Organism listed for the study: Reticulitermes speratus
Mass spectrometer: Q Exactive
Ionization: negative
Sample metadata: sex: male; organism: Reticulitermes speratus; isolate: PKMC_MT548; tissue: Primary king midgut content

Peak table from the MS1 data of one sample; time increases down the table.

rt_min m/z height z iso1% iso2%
35.80 437.846 1.4e4 - - -
35.87 798.527 3.0e4 - - -
35.87 293.176 1.7e4 - - -
35.87 343.894 1.6e4 - - -
35.87 443.830 1.5e4 - - -
35.90 814.499 2.7e4 - - -
35.90 712.528 2.5e4 1 58 -
35.90 496.825 1.7e4 - - -
35.90 354.957 1.7e4 - - -
35.90 463.896 1.4e4 - - -
36.00 667.515 3.1e4 1 50 -
36.00 480.851 1.8e4 - - -
36.00 508.873 1.8e4 - - -
36.00 568.831 1.8e4 - - -
36.00 333.939 1.6e4 - - -
36.00 592.835 1.6e4 - - -
36.00 844.607 1.5e4 - - -
36.00 585.819 1.4e4 - - -
36.00 686.568 1.3e4 - - -
36.03 580.530 2.7e4 - - -
36.03 643.526 2.6e4 - - -
36.03 700.528 1.5e4 - - -
36.07 430.885 1.3e4 - - -
36.10 756.555 1.9e4 - - -
36.13 376.891 1.4e4 - - -
36.19 517.832 2.4e4 - - -
36.21 524.848 2.4e4 - - -
36.25 530.866 2.1e4 - - -
36.28 888.624 3.5e4 1 58 -
36.28 608.526 1.6e4 - - -
36.30 798.526 2.8e4 - - -
36.30 814.499 2.5e4 - - -
36.30 799.532 2.4e4 - - -
36.30 375.844 1.3e4 - - -
36.33 540.823 2.3e4 - - -
36.33 358.921 1.8e4 - - -
36.33 336.930 1.6e4 - - -
36.33 231.006 1.3e4 - - -
36.39 433.871 3.2e4 - - -
36.39 646.775 1.3e4 - - -
36.42 700.528 2.7e4 1 67 -
36.42 520.776 1.4e4 - - -
36.42 681.531 1.3e4 - - -
36.44 393.893 2.1e4 - - -
36.44 317.880 1.4e4 - - -
36.47 504.078 1.3e4 - - -
36.50 446.904 1.8e4 - - -
36.50 623.785 1.4e4 - - -
36.54 756.555 3.2e4 1 50 -
36.54 459.839 2.6e4 - - -
36.54 628.552 1.9e4 - - -
36.54 270.900 1.5e4 - - -
36.54 834.613 1.5e4 - - -
36.54 411.868 1.3e4 - - -
36.57 803.628 2.3e4 1 51 -
36.57 437.858 1.6e4 - - -
36.57 402.835 1.5e4 - - -
36.62 468.823 1.5e4 - - -
36.65 816.616 2.3e4 1 59 -
36.65 368.889 1.3e4 - - -
36.68 750.543 3.6e4 - - -
36.68 600.512 1.8e4 - - -
36.71 630.523 1.5e4 - - -
36.71 547.154 1.4e4 - - -
36.71 695.547 1.4e4 - - -
36.74 624.784 1.5e4 - - -
36.77 481.426 2.1e4 - - -
36.77 962.565 2.1e4 - - -
36.77 452.294 1.4e4 - - -
36.81 849.596 1.8e4 - - -
36.81 884.573 1.8e4 - - -
36.81 458.859 1.6e4 - - -
36.81 414.860 1.5e4 - - -
36.81 968.581 1.4e4 - - -
36.84 984.554 2.6e4 - - -
36.88 628.551 2.4e4 - - -
36.88 257.993 1.4e4 - - -
36.91 856.500 1.8e4 - - -
36.94 878.492 2.6e4 - - -
36.94 370.931 1.9e4 - - -
36.94 374.895 1.8e4 - - -
36.94 729.592 1.8e4 - - -
37.00 752.559 2.9e4 - - -
37.03 469.780 3.8e4 - - -
37.03 557.833 2.8e4 - - -
37.03 453.821 1.7e4 - - -
37.03 681.531 1.6e4 - - -
37.03 600.512 1.4e4 - - -
37.03 262.911 1.4e4 - - -
37.03 264.874 1.4e4 - - -
37.03 392.921 1.3e4 - - -
37.06 270.891 1.8e4 - - -
37.06 300.902 1.6e4 - - -
37.10 490.812 1.5e4 - - -
37.19 820.607 2.6e4 - - -
37.19 426.908 1.8e4 - - -
37.19 304.939 1.6e4 - - -
37.22 400.909 2.9e4 - - -
37.22 523.849 2.2e4 - - -
37.26 880.528 3.6e4 1 37 -
37.26 912.476 2.4e4 - - -
37.26 942.497 2.0e4 - - -
37.26 601.794 1.9e4 - - -
37.26 842.526 1.7e4 - - -
37.26 980.462 1.6e4 - - -
37.26 818.487 1.6e4 - - -
37.26 861.390 1.4e4 - - -
37.26 315.050 1.3e4 - - -
37.29 874.512 3.6e4 - - -
37.29 802.513 2.5e4 - - -
37.29 807.550 1.8e4 - - -
37.29 307.890 1.4e4 - - -
37.33 714.544 2.0e4 - - -
37.33 612.556 1.7e4 - - -
37.33 422.827 1.5e4 - - -
37.33 382.000 1.3e4 - - -
37.36 770.570 3.1e4 1 62 -
37.36 846.622 1.8e4 - - -
37.36 496.156 1.5e4 - - -
37.43 324.943 2.1e4 - - -
37.45 740.560 1.9e4 - - -
37.48 356.921 1.9e4 - - -
37.51 707.528 2.1e4 - - -
37.51 438.918 1.7e4 - - -
37.51 521.809 1.3e4 - - -
37.55 552.857 1.7e4 - - -
37.55 294.953 1.6e4 - - -
37.55 244.985 1.5e4 - - -
37.58 624.557 1.5e4 - - -
37.60 592.836 1.8e4 - - -
37.60 253.955 1.4e4 - - -
37.60 443.865 1.3e4 - - -
37.63 324.934 1.5e4 - - -
37.65 612.557 2.6e4 - - -
37.65 608.810 2.3e4 - - -
37.65 308.961 1.9e4 - - -
37.69 644.538 2.3e4 - - -
37.69 476.882 1.6e4 - - -
37.75 520.776 1.4e4 - - -
37.75 681.531 1.3e4 - - -
37.78 626.546 3.5e4 1 30 -
37.84 578.788 1.8e4 - - -
37.84 556.796 1.7e4 - - -
37.84 510.800 1.5e4 - - -
37.84 396.890 1.5e4 - - -
37.87 500.785 1.4e4 - - -
37.87 461.807 1.3e4 - - -
37.89 430.885 1.5e4 - - -
37.92 695.547 3.8e4 1 52 -
37.95 375.878 1.8e4 - - -
37.95 558.799 1.3e4 - - -
38.01 890.640 1.7e4 - - -
38.04 644.539 2.0e4 - - -
38.04 547.154 1.7e4 - - -
38.04 342.947 1.3e4 - - -
38.04 377.845 1.3e4 - - -
38.07 818.627 2.3e4 1 45 -
38.07 475.812 2.3e4 - - -
38.10 303.939 1.3e4 - - -
38.13 232.914 1.7e4 - - -
38.13 703.262 1.5e4 - - -
38.13 409.036 1.5e4 - - -
38.18 758.570 3.1e4 1 53 -
38.18 259.934 1.8e4 - - -
38.24 375.844 2.2e4 - - -
38.24 556.796 2.0e4 - - -
38.24 447.923 1.6e4 - - -
38.26 488.807 3.8e4 - - -
38.26 518.236 2.9e4 - - -
38.26 335.862 2.6e4 - - -
38.26 443.830 2.2e4 - - -
38.26 459.805 1.9e4 - - -
38.26 880.509 1.8e4 - - -
38.26 310.858 1.7e4 - - -
38.26 404.847 1.7e4 - - -
38.26 498.784 1.7e4 - - -
38.26 709.563 1.7e4 - - -
38.26 624.785 1.6e4 - - -
38.26 508.207 1.5e4 - - -
38.26 260.932 1.5e4 - - -
38.26 505.802 1.4e4 - - -
38.26 416.810 1.4e4 - - -
38.29 501.858 1.6e4 - - -
38.29 536.810 1.6e4 - - -
38.29 462.032 1.4e4 - - -
38.29 238.931 1.4e4 - - -
38.33 723.578 1.6e4 - - -
38.35 546.840 3.9e4 - - -
38.35 500.844 3.4e4 - - -
38.35 434.164 1.4e4 - - -
38.39 614.827 1.7e4 - - -
38.39 445.832 1.5e4 - - -
38.42 844.652 2.8e4 1 64 -
38.42 543.800 1.3e4 - - -
38.45 316.948 2.9e4 - - -
38.45 468.823 1.7e4 - - -
38.45 521.810 1.4e4 - - -
38.48 468.896 1.6e4 - - -
38.51 474.835 2.0e4 - - -
38.51 442.882 1.9e4 - - -
38.51 439.888 1.8e4 - - -
38.54 723.578 2.4e4 - - -
38.54 507.801 1.3e4 - - -
38.57 424.818 1.6e4 - - -
38.57 598.853 1.3e4 - - -
38.59 294.885 1.3e4 - - -
38.62 638.572 2.9e4 - - -
38.62 668.583 2.1e4 - - -
38.68 737.594 3.9e4 1 62 -
38.68 446.904 1.7e4 - - -
38.71 783.599 1.4e4 - - -
38.74 601.794 1.5e4 - - -
38.77 726.625 1.7e4 - - -
38.77 563.127 1.4e4 - - -
38.83 374.895 1.5e4 - - -
38.83 548.838 1.5e4 - - -
38.90 437.858 2.2e4 - - -
38.90 854.672 1.6e4 - - -
38.93 708.546 2.2e4 - - -
38.93 454.892 1.4e4 - - -
38.93 324.934 1.3e4 - - -
38.93 414.860 1.3e4 - - -
38.96 630.802 2.1e4 - - -
38.99 500.784 1.7e4 - - -
39.02 484.870 3.3e4 - - -
39.09 403.849 3.8e4 - - -
39.11 555.797 1.9e4 - - -
39.11 437.846 1.5e4 - - -
39.17 467.841 1.4e4 - - -
39.23 449.846 2.6e4 - - -
39.28 286.865 1.8e4 - - -
39.34 425.841 2.4e4 - - -
39.40 495.844 1.3e4 - - -
39.43 568.831 1.7e4 - - -
39.43 585.819 1.6e4 - - -
39.43 501.859 1.5e4 - - -
39.46 532.792 1.6e4 - - -
39.46 307.937 1.4e4 - - -
39.48 682.599 2.3e4 - - -
39.53 488.808 2.5e4 - - -
39.53 443.831 2.2e4 - - -
39.53 459.805 1.6e4 - - -
39.53 375.843 1.4e4 - - -
39.53 564.812 1.3e4 - - -
39.53 404.848 1.3e4 - - -
39.56 557.833 2.6e4 - - -
39.56 422.828 1.5e4 - - -
39.56 624.784 1.4e4 - - -
39.59 553.742 1.6e4 - - -
39.65 627.559 3.2e4 - - -
39.65 654.579 2.4e4 - - -
39.65 266.932 1.3e4 - - -
39.68 469.780 2.7e4 - - -
39.74 452.850 1.4e4 - - -
39.74 264.883 1.3e4 - - -
39.79 682.600 2.1e4 - - -
39.79 703.262 1.4e4 - - -
39.79 343.894 1.3e4 - - -
39.81 540.823 2.9e4 - - -
39.81 358.851 2.8e4 - - -
39.81 316.876 1.8e4 - - -
39.81 402.834 1.6e4 - - -
39.84 646.776 1.4e4 - - -
39.87 480.170 1.4e4 - - -
39.87 507.801 1.3e4 - - -
39.87 475.986 1.3e4 - - -
39.93 297.899 1.6e4 - - -
39.93 532.925 1.4e4 - - -
39.96 585.820 1.4e4 - - -
39.99 480.851 1.7e4 - - -
40.10 335.862 3.0e4 - - -
40.10 872.682 2.2e4 - - -
40.10 434.165 1.5e4 - - -
40.10 442.812 1.3e4 - - -
40.16 338.867 2.1e4 - - -
40.22 522.879 1.5e4 - - -
40.28 765.626 1.5e4 - - -
40.28 348.859 1.5e4 - - -
40.30 562.814 3.4e4 - - -
40.35 496.157 1.3e4 - - -
40.44 754.657 1.5e4 - - -
40.53 321.904 1.7e4 - - -
40.53 440.791 1.4e4 - - -
40.53 475.986 1.3e4 - - -
40.59 552.857 1.5e4 - - -
40.62 257.959 1.4e4 - - -
40.64 380.843 1.8e4 - - -
40.64 728.640 1.4e4 - - -
40.66 336.858 2.2e4 - - -
40.66 496.825 1.8e4 - - -
40.74 264.874 1.5e4 - - -
40.77 391.852 2.9e4 - - -
40.80 376.891 1.3e4 - - -
40.85 584.805 1.9e4 - - -
40.88 623.785 1.5e4 - - -
40.88 521.809 1.4e4 - - -
40.93 357.854 1.5e4 - - -
40.95 452.850 1.4e4 - - -
41.03 516.817 2.8e4 - - -
41.03 298.880 1.3e4 - - -
41.06 624.784 1.6e4 - - -
41.06 302.944 1.5e4 - - -
41.15 552.785 1.3e4 - - -
41.18 539.786 1.5e4 - - -
41.18 307.890 1.5e4 - - -
41.20 498.785 2.6e4 - - -
41.20 317.880 1.3e4 - - -
41.20 698.911 1.3e4 - - -
41.22 504.781 1.3e4 - - -
41.25 403.878 1.3e4 - - -
41.31 437.857 1.5e4 - - -
41.31 411.882 1.4e4 - - -
41.33 484.797 1.3e4 - - -
41.39 494.827 3.9e4 - - -
41.52 487.810 2.8e4 - - -
41.52 556.795 2.8e4 - - -
41.52 358.851 2.6e4 - - -
41.52 400.836 2.5e4 - - -
41.52 274.890 2.5e4 - - -
41.52 521.773 1.8e4 - - -
41.52 459.804 1.7e4 - - -
41.52 624.784 1.4e4 - - -
41.56 335.862 3.3e4 - - -
41.56 375.843 2.7e4 - - -
41.56 404.847 2.5e4 1 33 -
41.56 588.763 1.3e4 - - -
41.59 322.893 1.4e4 - - -
41.62 558.798 1.3e4 - - -
41.70 563.128 1.3e4 - - -
41.83 498.784 2.7e4 - - -
41.83 503.946 1.4e4 - - -
41.86 572.789 1.3e4 - - -
42.02 422.828 1.6e4 - - -
42.04 354.841 1.7e4 - - -
42.07 500.784 2.2e4 - - -
42.12 488.808 3.8e4 - - -
42.12 335.862 3.1e4 - - -
42.12 375.843 2.4e4 - - -
42.12 404.847 2.0e4 - - -
42.12 443.830 1.9e4 - - -
42.12 278.902 1.7e4 - - -
42.12 490.808 1.7e4 - - -
42.12 694.636 1.5e4 - - -
42.12 349.868 1.3e4 - - -
42.12 495.844 1.3e4 - - -
42.12 442.812 1.3e4 - - -
42.32 282.906 1.6e4 - - -
42.40 375.843 3.0e4 - - -
42.40 533.806 2.2e4 - - -
42.40 459.805 1.9e4 - - -
42.40 510.800 1.8e4 - - -
42.40 317.880 1.3e4 - - -
42.42 358.851 3.8e4 - - -
42.42 556.795 3.8e4 - - -
42.42 504.781 3.5e4 - - -
42.42 338.858 2.6e4 - - -
42.42 349.867 2.4e4 - - -
42.42 334.864 2.1e4 - - -
42.42 310.857 1.9e4 - - -
42.42 442.812 1.6e4 - - -
42.42 465.820 1.5e4 - - -
42.45 412.864 2.7e4 - - -
42.51 422.828 1.3e4 - - -
42.60 532.791 1.5e4 - - -
42.60 324.934 1.3e4 - - -
42.62 427.856 2.1e4 - - -
42.62 698.910 1.4e4 - - -
42.62 585.819 1.3e4 - - -
42.64 273.893 1.5e4 - - -
42.64 411.953 1.4e4 - - -
42.67 274.890 3.8e4 - - -
42.67 566.771 2.7e4 - - -
42.67 416.810 1.6e4 - - -
42.67 549.780 1.4e4 - - -
42.67 617.768 1.3e4 - - -
42.73 553.742 1.6e4 - - -
42.73 309.856 1.4e4 - - -
42.79 437.858 1.5e4 - - -
42.82 539.823 1.4e4 - - -
42.85 568.831 1.7e4 - - -
42.97 358.851 2.4e4 - - -
42.97 453.820 2.2e4 - - -
42.97 442.812 1.8e4 - - -
42.97 305.861 1.5e4 - - -
42.99 340.835 3.4e4 - - -
42.99 556.796 3.1e4 - - -
42.99 540.823 2.6e4 - - -
42.99 349.867 2.5e4 - - -
42.99 334.864 2.4e4 - - -
42.99 572.769 1.8e4 - - -
42.99 459.804 1.7e4 - - -
42.99 278.902 1.4e4 - - -
43.23 358.851 2.3e4 - - -
43.23 360.851 1.3e4 - - -
43.25 488.808 2.2e4 - - -
43.25 340.835 1.4e4 - - -
43.25 475.124 1.3e4 - - -
43.25 338.858 1.3e4 - - -
43.27 461.806 1.4e4 - - -
43.27 310.857 1.3e4 - - -
